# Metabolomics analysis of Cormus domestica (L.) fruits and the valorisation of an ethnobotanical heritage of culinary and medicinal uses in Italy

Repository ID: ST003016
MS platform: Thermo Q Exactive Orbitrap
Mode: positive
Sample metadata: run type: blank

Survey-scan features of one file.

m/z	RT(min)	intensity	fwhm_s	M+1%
349.1983	8.68	1.1e6	3	17
217.1796	8.68	8.1e5	4	-
242.2839	8.68	7.9e5	4	-
301.1321	8.68	6.8e5	3	-
327.2161	8.68	3.6e5	2	-
317.1046	8.68	2.8e5	3	-
325.0985	8.68	2.6e5	3	-
344.2429	8.68	2.5e5	2	-
273.2058	8.68	3.5e5	3	-
127.0747	8.69	3.0e5	3	-
251.1978	8.69	8.5e5	4	-
251.1615	8.69	7.8e5	11	-
362.3262	8.70	4.1e5	3	-
229.1797	8.70	3.5e5	9	-
281.1511	8.71	5.0e5	3	-
269.2090	8.71	4.8e5	8	-
434.2468	8.71	3.2e5	3	-
172.1694	8.72	1.1e6	3	-
305.1722	8.72	6.6e5	4	-
194.1513	8.72	4.6e5	3	-
149.0231	8.73	6.4e5	6	-
177.0546	8.73	2.5e5	3	-
273.1096	8.74	1.3e6	3	-
228.1957	8.74	3.3e5	3	-
201.1960	8.76	5.6e5	3	-
329.2297	8.76	6.3e5	4	-
165.9847	8.77	3.5e5	146	-
116.9903	8.77	3.2e5	2	-
406.3524	8.77	2.9e5	5	-
152.0083	8.77	2.7e5	42	-
155.0289	8.77	2.5e5	135	-
450.3785	8.77	2.5e5	3	-
323.1616	8.78	5.1e5	4	-
197.1535	8.79	7.9e5	3	-
127.0747	8.79	2.8e5	5	-
315.1564	8.79	4.1e5	3	-
219.1350	8.79	4.1e5	3	-
313.1983	8.79	3.6e5	4	-
181.1585	8.80	2.7e5	16	-
318.3002	8.81	2.7e5	3	-
162.9913	8.82	1.4e6	111	-
233.1511	8.82	7.2e5	5	-
285.2900	8.82	3.8e5	3	-
211.1692	8.82	6.4e5	6	-
365.2296	8.82	5.2e5	9	-
207.1352	8.84	1.0e6	3	-
186.2215	8.84	5.3e5	3	-
321.1671	8.84	4.1e5	3	-
200.2008	8.84	3.4e5	3	-
167.1429	8.84	3.1e5	5	-
221.1898	8.85	6.0e5	3	-
301.2849	8.86	1.5e6	4	17
203.1793	8.86	5.4e5	3	-
362.3263	8.86	3.6e5	3	-
127.0743	8.86	2.6e5	7	-
223.1675	8.86	2.5e5	31	-
273.1459	8.87	2.6e5	3	-
243.1354	8.88	5.4e5	6	-
153.0700	8.88	4.6e5	190	-
186.1851	8.88	1.7e6	3	13
228.1957	8.88	1.3e6	3	14
670.3734	8.88	3.9e5	4	-
312.1934	8.88	3.4e5	3	-
208.1670	8.89	7.1e5	3	-
307.1667	8.89	2.6e5	2	-
406.3525	8.89	2.7e5	3	-
241.1771	8.90	1.8e6	2	12
219.1952	8.90	7.6e5	3	-
247.1667	8.91	1.2e6	3	-
256.2632	8.91	8.5e5	4	-
367.2453	8.91	7.7e5	8	-
149.0182	8.91	3.9e5	26	-
313.2348	8.91	2.9e5	11	-
127.0751	8.91	2.7e5	5	-
265.1409	8.92	8.1e5	4	-
329.2084	8.94	3.7e5	4	-
265.1772	8.95	1.2e6	5	16
257.2109	8.95	5.6e5	5	-
243.1953	8.95	3.4e5	7	-
198.1851	8.95	9.1e5	3	-
220.1669	8.95	7.0e5	3	-
347.1251	8.95	6.0e5	3	-
209.1898	8.95	4.7e5	3	-
191.1792	8.96	7.4e5	3	-
265.1563	8.96	3.8e5	2	-
223.2054	8.96	3.6e5	3	-
336.2529	8.96	3.5e5	3	-
105.0334	8.96	3.2e5	5	-
306.2060	8.96	3.2e5	2	-
203.1066	8.96	3.0e5	2	-
221.1171	8.96	1.4e6	3	-
294.2062	8.96	1.2e6	3	20
331.1878	8.96	6.2e5	3	-
315.1354	8.96	3.3e5	2	-
273.1459	8.96	3.0e5	4	-
321.2035	8.96	2.8e5	45	-
322.2371	8.96	2.7e5	2	-
285.1307	8.96	2.5e5	3	-
259.1303	8.97	9.3e5	3	-
283.1879	8.97	5.1e5	4	-
